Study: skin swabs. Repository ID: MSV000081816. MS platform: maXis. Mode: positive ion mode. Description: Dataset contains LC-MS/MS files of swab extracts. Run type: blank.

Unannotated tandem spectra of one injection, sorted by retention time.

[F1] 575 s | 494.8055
large [> 50 %]:
471.789; 318.789; 336.804; 489.815
medium [15–50 %]:
290.793; 217.041; 408.795; 453.811; 475.409; 325.807; 458.133; 492.394; 325.123; 275.808

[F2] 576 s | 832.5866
large [> 50 %]:
173.152
medium [15–50 %]:
115.110; 231.196; 81.028; 233.175; 175.130; 117.092
small [≤ 15 %]:
369.258; 243.177; 330.736; 101.093; 272.195; 617.426; 176.134

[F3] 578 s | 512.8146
large [> 50 %]:
509.506; 510.518; 282.278
medium [15–50 %]:
469.364; 231.021; 489.796; 117.961; 455.210; 275.804; 431.964; 318.782; 425.812; 397.299; 161.117

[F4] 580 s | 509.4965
large [> 50 %]:
509.499; 282.275
medium [15–50 %]:
281.292; 422.812; 283.275; 254.248; 253.260; 310.312; 265.215; 299.301; 341.905; 170.869; 216.025
small [≤ 15 %]:
136.969

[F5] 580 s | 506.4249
large [> 50 %]:
183.209; 82.986; 265.190
medium [15–50 %]:
310.309; 447.396; 135.967; 299.308; 254.245; 361.254; 485.844; 147.064; 219.081; 467.177; 303.811

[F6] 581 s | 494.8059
large [> 50 %]:
471.800; 489.798
medium [15–50 %]:
316.793; 318.784; 274.800; 465.798; 453.778; 218.870; 332.825; 308.793; 477.854; 426.813; 363.787; 223.108

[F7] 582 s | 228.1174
large [> 50 %]:
228.121
medium [15–50 %]:
186.978
small [≤ 15 %]:
163.965; 188.921; 187.981; 118.980; 212.158; 161.971; 129.971; 200.136; 120.988; 120.966

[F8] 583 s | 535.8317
large [> 50 %]:
489.810; 273.789; 453.778; 318.787; 246.803
medium [15–50 %]:
471.796; 408.782; 415.799; 282.280; 274.806; 244.809; 381.803; 283.280; 487.802

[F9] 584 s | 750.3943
large [> 50 %]:
709.376
medium [15–50 %]:
710.379; 711.382; 693.351
small [≤ 15 %]:
712.376; 694.339; 750.402; 631.421; 653.302; 695.336; 333.055; 262.044; 507.196

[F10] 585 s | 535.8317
large [> 50 %]:
489.803; 363.789
medium [15–50 %]:
471.795; 282.274; 318.794; 408.788; 274.801; 319.790; 487.817; 453.783; 247.802; 316.793
small [≤ 15 %]:
454.777; 512.842

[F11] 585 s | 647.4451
large [> 50 %]:
347.174
medium [15–50 %]:
298.272; 328.913; 437.287; 217.061; 264.264; 419.937; 283.264; 567.292; 552.505; 133.924; 423.206; 600.540; 514.729

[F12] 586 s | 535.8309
large [> 50 %]:
489.805; 318.790; 282.277; 408.793; 471.790; 274.802
medium [15–50 %]:
453.785; 299.301; 381.799; 490.807; 507.809; 273.788; 316.797; 364.789

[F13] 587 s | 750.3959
large [> 50 %]:
709.381
medium [15–50 %]:
711.374; 710.383
small [≤ 15 %]:
712.378; 750.407; 693.344; 694.355; 331.142; 653.320; 695.351; 677.306; 387.205

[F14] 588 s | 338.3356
large [> 50 %]:
338.340
medium [15–50 %]:
93.070; 134.070; 175.093; 278.055; 322.258; 334.941; 170.155; 223.016; 246.097; 182.995; 97.001; 222.122; 260.039

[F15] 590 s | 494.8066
large [> 50 %]:
489.804; 289.783; 487.820; 490.803; 381.804; 336.805
medium [15–50 %]:
200.867; 363.789; 471.810; 274.794; 290.796; 113.097; 318.788; 321.117

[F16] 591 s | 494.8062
large [> 50 %]:
489.805; 318.793; 487.808
medium [15–50 %]:
471.794; 465.898; 288.812; 244.792; 336.798; 316.792; 475.400; 364.965; 228.124; 393.813; 447.783

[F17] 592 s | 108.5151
large [> 50 %]:
108.075; 107.965

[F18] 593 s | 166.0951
large [> 50 %]:
166.093
medium [15–50 %]:
124.083; 125.069
small [≤ 15 %]:
125.100; 125.091

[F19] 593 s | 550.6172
large [> 50 %]:
550.623
medium [15–50 %]:
193.010
small [≤ 15 %]:
306.139; 228.112; 529.002; 313.274; 305.128; 396.015; 299.347; 346.788; 223.052; 323.147; 441.311; 119.953

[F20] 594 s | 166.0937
large [> 50 %]:
166.093
medium [15–50 %]:
124.086; 80.948; 125.081
small [≤ 15 %]:
149.081; 138.101; 148.089

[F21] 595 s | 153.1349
large [> 50 %]:
153.136
small [≤ 15 %]:
111.073; 142.964

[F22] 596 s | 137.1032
large [> 50 %]:
137.106
small [≤ 15 %]:
97.071; 107.043; 110.091

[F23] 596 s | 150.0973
large [> 50 %]:
150.099
medium [15–50 %]:
80.944
small [≤ 15 %]:
92.048; 93.041; 122.067; 90.975; 131.927

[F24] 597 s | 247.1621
large [> 50 %]:
124.085; 247.165
small [≤ 15 %]:
125.089; 148.084; 165.111; 188.004; 174.984; 191.080; 147.075; 206.135

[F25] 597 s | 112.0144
large [> 50 %]:
100.510
medium [15–50 %]:
109.722

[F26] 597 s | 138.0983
large [> 50 %]:
138.102
small [≤ 15 %]:
98.095; 84.936; 96.076; 122.059; 124.944

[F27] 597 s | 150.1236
large [> 50 %]:
150.124
small [≤ 15 %]:
110.066; 90.973; 133.073; 107.058; 128.020; 108.061; 136.099

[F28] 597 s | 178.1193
large [> 50 %]:
178.122
small [≤ 15 %]:
118.063; 154.970; 163.073; 138.099

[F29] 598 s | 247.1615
large [> 50 %]:
124.085; 247.164
medium [15–50 %]:
165.111
small [≤ 15 %]:
219.111; 113.935; 206.135; 187.121; 148.081; 163.959; 145.961; 153.954; 190.095; 159.966; 215.859

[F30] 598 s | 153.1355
large [> 50 %]:
153.136
small [≤ 15 %]:
84.955; 148.975; 149.954; 125.959; 95.060; 95.971; 127.959; 109.963; 83.923

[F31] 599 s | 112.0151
large [> 50 %]:
112.016; 100.011; 88.002; 101.008
medium [15–50 %]:
109.017; 98.959; 97.007; 91.004; 89.000
small [≤ 15 %]:
78.996; 98.007; 101.947; 110.015; 99.961

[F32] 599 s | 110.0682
large [> 50 %]:
97.008; 88.002; 100.012; 87.003; 98.012; 99.012
medium [15–50 %]:
110.069; 78.999; 96.006; 91.006
small [≤ 15 %]:
106.019; 107.018; 82.996; 89.003

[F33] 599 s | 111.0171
large [> 50 %]:
111.018
medium [15–50 %]:
100.010; 99.012; 87.003; 97.007; 109.016
small [≤ 15 %]:
88.003; 89.000; 77.996; 106.013; 78.997; 98.005; 79.995; 98.957

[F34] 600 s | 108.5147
large [> 50 %]:
98.011; 86.007; 87.001
medium [15–50 %]:
99.949; 89.012; 99.974; 90.087
small [≤ 15 %]:
90.042; 95.009; 100.918; 99.925; 90.995

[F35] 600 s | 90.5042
large [> 50 %]:
87.002
medium [15–50 %]:
77.997; 78.999; 88.003; 83.996; 82.996
small [≤ 15 %]:
88.998

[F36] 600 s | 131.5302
large [> 50 %]:
121.962; 90.903; 112.016; 100.011
medium [15–50 %]:
113.965; 111.019; 108.913; 88.011; 114.965; 109.018; 126.953; 114.016; 118.969; 119.955

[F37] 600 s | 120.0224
large [> 50 %]:
111.966; 108.966
medium [15–50 %]:
116.973; 112.981; 114.004
small [≤ 15 %]:
110.003

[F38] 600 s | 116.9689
large [> 50 %]:
116.967; 108.961; 98.956
